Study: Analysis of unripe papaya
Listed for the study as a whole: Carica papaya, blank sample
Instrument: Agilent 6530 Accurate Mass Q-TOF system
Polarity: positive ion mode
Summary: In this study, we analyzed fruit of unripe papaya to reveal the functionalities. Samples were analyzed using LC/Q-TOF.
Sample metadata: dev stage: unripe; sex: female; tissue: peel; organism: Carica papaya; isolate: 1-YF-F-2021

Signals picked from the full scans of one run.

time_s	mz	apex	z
126	70.066	1.5e4	-
126	175.976	3.5e3	-
127	129.102	5.2e3	-
127	278.122	3.9e3	-
127	175.974	3.4e3	-
127	319.149	8.2e3	-
127	205.083	3.3e3	-
128	131.118	2.3e4	1
128	337.160	6.0e4	1
128	293.170	1.2e4	-
128	296.132	4.2e3	-
128	114.091	6.3e3	-
130	193.929	4.2e3	-
130	81.938	5.1e3	-
132	140.954	4.4e3	-
133	109.032	3.5e3	-
134	174.076	9.7e3	-
135	130.968	3.5e3	-
136	157.966	3.2e3	-
138	122.964	8.5e3	-
138	182.982	3.6e3	-
138	249.072	7.7e3	-
139	922.010	1.5e5	1
139	121.051	3.7e4	-
140	175.976	4.8e3	-
142	280.139	3.0e4	-
142	142.965	3.8e3	-
142	262.128	1.2e4	-
142	172.976	8.5e3	1
142	126.968	3.3e3	-
143	281.142	3.9e3	1
143	128.951	7.3e3	-
143	189.990	4.0e3	-
144	189.984	3.2e3	-
144	118.086	6.3e4	1
144	72.081	1.7e4	1
146	233.950	4.1e3	-
146	321.961	1.9e4	-
146	277.971	7.2e3	-
146	72.938	5.6e3	-
147	293.008	6.6e3	-
147	231.974	3.3e3	-
147	139.978	3.3e3	-
148	322.968	1.1e4	-
148	229.974	2.8e4	-
149	246.990	3.2e3	-
149	113.964	1.0e4	-
150	263.088	4.0e3	-
161	96.961	4.6e3	-
162	206.065	2.1e4	-
163	922.010	1.6e5	1
163	121.051	3.6e4	-
164	141.958	2.8e4	-
164	256.128	3.1e3	-
164	274.092	1.8e4	1
164	97.969	8.3e3	-
164	157.966	4.1e3	-
164	308.089	3.8e3	-
165	158.966	2.1e4	-
165	922.010	1.4e5	1
165	186.960	3.3e3	-
165	130.966	4.1e3	-
166	123.055	1.0e4	1
167	307.083	6.5e3	-
168	140.955	4.1e3	-
169	182.982	3.6e3	-
169	175.976	5.9e3	-
171	924.014	4.9e3	-
173	158.001	6.3e3	-
174	226.143	3.9e4	1
175	130.050	5.8e4	1
175	314.092	5.2e3	-
175	219.134	3.8e3	-
176	268.103	8.8e3	-
176	344.133	5.7e3	-
177	294.154	1.9e4	1
177	276.145	6.2e3	1
180	176.091	4.2e3	-
180	136.075	4.4e3	-
180	202.143	1.4e4	1
181	165.055	4.3e3	-
181	183.084	3.2e3	-
182	182.081	2.3e4	-
186	121.051	3.7e4	1
188	276.144	3.7e3	-
190	86.097	1.3e4	1
190	132.102	5.9e4	1
201	924.014	5.0e3	-
206	228.159	1.8e4	1
209	922.010	1.5e5	1
209	121.051	3.6e4	-
209	132.102	6.0e4	1
209	86.096	1.0e4	1
218	232.980	3.7e3	1
226	228.159	4.2e3	-
228	184.060	3.4e3	-
232	922.010	1.5e5	1
232	121.051	3.7e4	-
233	922.010	1.5e5	-
240	924.014	5.3e3	-
